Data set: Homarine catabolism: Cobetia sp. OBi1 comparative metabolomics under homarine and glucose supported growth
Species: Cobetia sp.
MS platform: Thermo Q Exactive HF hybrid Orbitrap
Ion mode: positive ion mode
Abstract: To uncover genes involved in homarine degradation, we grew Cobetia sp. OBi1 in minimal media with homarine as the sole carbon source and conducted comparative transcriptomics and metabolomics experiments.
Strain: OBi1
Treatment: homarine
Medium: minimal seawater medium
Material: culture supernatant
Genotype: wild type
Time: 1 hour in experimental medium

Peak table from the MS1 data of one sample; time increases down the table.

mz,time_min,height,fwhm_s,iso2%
108.045,0.08,1.8e5,4,-
153.091,0.08,6.8e4,10,-
101.108,0.09,1.3e5,5,-
122.097,0.09,1.3e5,8,-
219.048,0.09,1.2e5,5,-
198.124,0.09,1.2e5,3,-
148.112,0.09,8.6e4,29,-
112.113,0.09,8.1e4,4,-
154.087,0.09,7.6e4,3,-
184.131,0.11,1.3e5,6,-
154.050,0.11,8.2e4,9,-
227.520,0.11,8.2e4,5,-
109.102,0.11,6.6e4,7,-
126.092,0.11,6.4e4,5,-
462.148,0.11,5.7e4,6,-
112.062,0.13,1.0e5,19,-
68.050,0.13,7.3e4,6,-
136.076,0.13,6.1e4,28,-
136.022,0.14,1.3e5,7,-
384.404,0.14,9.3e4,5,-
178.986,0.14,8.3e4,194,-
186.186,0.14,4.6e4,20,-
410.162,0.14,3.9e4,7,-
115.965,0.14,3.7e4,6,-
369.135,0.16,1.7e5,30,-
95.019,0.16,1.3e5,21,-
339.182,0.16,8.6e4,82,-
108.081,0.16,8.3e4,43,-
283.144,0.16,8.0e4,6,-
257.153,0.16,8.0e4,9,-
312.230,0.16,6.8e4,8,-
156.991,0.16,6.0e4,18,-
141.984,0.16,5.4e4,97,-
210.029,0.16,4.6e4,6,-
164.971,0.16,3.7e4,5,-
230.093,0.16,2.8e4,76,-
193.134,0.16,2.6e4,4,-
382.131,0.17,1.7e5,82,-
139.988,0.17,1.3e5,121,-
268.155,0.17,8.9e4,19,-
329.150,0.17,7.7e4,30,-
388.212,0.17,5.5e4,30,-
396.396,0.17,5.1e4,14,-
286.213,0.17,4.9e4,14,-
242.105,0.17,4.6e4,5,-
709.515,0.17,3.3e4,32,-
358.234,0.17,3.3e4,14,-
169.123,0.17,2.7e4,17,-
136.022,0.19,1.0e5,24,-
315.301,0.19,5.6e4,82,-
180.982,0.19,4.0e4,78,-
533.351,0.19,3.4e4,7,-
227.516,0.19,3.1e4,7,-
407.050,0.19,3.0e4,80,-
113.046,0.19,2.8e4,21,-
208.170,0.19,2.5e4,13,-
111.081,0.19,2.4e4,17,-
344.299,0.19,2.0e4,13,-
312.196,0.20,1.4e5,26,-
299.155,0.20,3.4e4,16,-
127.076,0.20,2.2e4,17,-
352.260,0.20,2.1e4,8,-
283.070,0.22,9.8e4,78,-
165.991,0.22,3.6e4,46,-
126.078,0.22,3.0e4,32,-
375.157,0.22,2.9e4,15,-
200.969,0.22,2.2e4,37,-
327.207,0.23,1.9e5,29,-
286.118,0.23,6.8e4,20,-
186.953,0.23,3.7e4,22,-
189.135,0.23,3.1e4,17,-
399.395,0.23,2.9e4,7,-
65.027,0.23,2.6e4,12,-
249.103,0.25,4.3e4,59,-
262.238,0.29,2.0e4,7,-
231.252,0.29,1.8e4,10,-
163.098,0.30,3.6e4,15,-
288.113,0.30,2.7e4,18,-
227.512,0.30,2.4e4,6,-
141.102,0.30,2.0e4,12,-
122.082,0.32,1.6e5,12,-
216.114,0.32,4.8e4,85,-
313.199,0.32,2.6e4,23,-
191.129,0.32,2.5e4,7,-
150.128,0.32,2.4e4,12,-
123.117,0.32,2.1e4,7,-
85.040,0.32,2.1e4,10,-
536.166,0.33,4.3e4,23,-
227.212,0.33,2.3e4,79,-
100.040,0.33,1.8e4,30,-
329.280,0.35,6.1e4,67,-
240.104,0.35,5.9e4,12,-
107.061,0.35,4.5e4,36,-
144.081,0.35,3.8e4,20,-
135.077,0.35,3.8e4,80,-
169.134,0.35,2.4e4,33,-
166.065,0.35,2.2e4,10,-
384.359,0.35,2.2e4,21,-
165.103,0.35,2.1e4,27,-
136.087,0.37,4.3e4,57,-
193.134,0.37,2.6e4,23,-
167.093,0.37,2.6e4,82,-
316.322,0.37,2.3e4,8,-
153.103,0.37,2.1e4,22,-
246.243,0.38,3.4e4,49,-
493.328,0.38,2.9e4,80,-
158.986,0.38,1.9e4,14,-
399.395,0.40,1.9e4,9,-
105.075,0.41,5.5e4,93,-
155.107,0.41,2.0e4,6,-
166.087,0.43,2.1e4,9,-
275.118,0.44,6.1e4,10,-
223.977,0.44,5.2e4,87,-
177.114,0.44,2.6e4,15,-
290.153,0.44,2.3e4,9,-
227.504,0.44,2.3e4,5,-
340.084,0.44,2.1e4,15,-
164.082,0.44,1.9e4,10,-
171.092,0.46,2.5e4,70,-
343.155,0.46,2.4e4,16,-
187.087,0.46,2.3e4,19,-
198.149,0.46,1.9e4,17,-
272.259,0.46,1.8e4,18,-
383.114,0.47,3.8e4,39,-
164.107,0.47,2.6e4,21,-
358.234,0.47,2.6e4,37,-
282.031,0.47,2.1e4,15,-
240.143,0.49,5.1e4,13,-
152.082,0.49,3.6e4,67,-
115.076,0.49,2.0e4,12,-
344.299,0.49,1.9e4,12,-
299.044,0.50,4.0e4,27,-
428.276,0.50,3.5e4,56,-
151.098,0.50,2.8e4,86,-
243.207,0.50,2.6e4,70,-
411.990,0.50,2.3e4,51,-
355.935,0.50,2.3e4,14,-
162.103,0.50,2.0e4,13,-
182.191,0.50,1.9e4,13,-
194.998,0.52,5.6e4,167,-
213.065,0.52,3.4e4,82,-
328.210,0.52,2.8e4,38,-
288.254,0.52,2.0e4,4,-
186.222,0.52,1.9e4,19,-
375.157,0.54,3.1e4,60,-
384.146,0.54,2.9e4,76,-
141.051,0.54,2.4e4,70,-
314.148,0.54,2.3e4,70,-
203.101,0.54,2.1e4,65,-
145.097,0.54,2.0e4,12,-
721.507,0.54,1.8e4,18,-
85.077,0.57,1.2e5,231,-
105.045,0.57,6.9e4,21,-
104.037,0.57,3.7e4,82,-
244.264,0.58,3.9e4,88,-
209.154,0.58,2.2e4,20,-
115.051,0.58,1.9e4,10,-
371.327,0.60,3.1e4,86,-
343.174,0.60,2.3e4,20,-
461.273,0.60,2.1e4,6,-
511.069,0.60,1.8e4,12,-
288.944,0.63,1.9e4,8,-
124.112,0.63,1.9e4,20,-
189.135,0.65,2.0e4,13,-
65.027,0.66,3.5e4,67,-
82.066,0.66,2.3e4,8,-
144.928,0.66,2.0e4,12,-
179.118,0.66,1.9e4,8,-
141.114,0.69,3.7e4,85,-
288.113,0.69,3.1e4,17,-
127.062,0.69,2.4e4,20,-
398.041,0.69,2.1e4,19,-
262.238,0.69,1.9e4,12,-
184.038,0.69,1.9e4,24,-
241.060,0.71,5.1e4,84,-
339.088,0.71,4.4e4,37,-
437.044,0.71,2.7e4,72,-
521.169,0.71,2.5e4,44,-
191.111,0.71,2.3e4,66,-
141.091,0.71,2.0e4,24,-
123.117,0.71,1.8e4,25,-
165.139,0.71,1.8e4,20,-
338.057,0.72,7.5e4,81,-
105.045,0.72,6.0e4,7,-
251.992,0.72,5.5e4,80,-
178.058,0.72,2.8e4,78,-
461.273,0.72,1.9e4,33,-
268.015,0.74,1.5e5,83,-
243.055,0.74,2.4e4,38,-
166.065,0.74,1.9e4,8,-
181.015,0.75,4.8e4,93,-
360.146,0.75,4.5e4,93,-
250.051,0.75,4.4e4,53,-
420.332,0.75,2.1e4,22,-
399.395,0.75,1.8e4,20,-
138.066,0.77,3.4e4,62,-
120.056,0.77,2.3e4,16,-
182.118,0.77,2.0e4,27,-
153.091,0.79,2.4e4,52,-
191.129,0.79,2.0e4,18,-
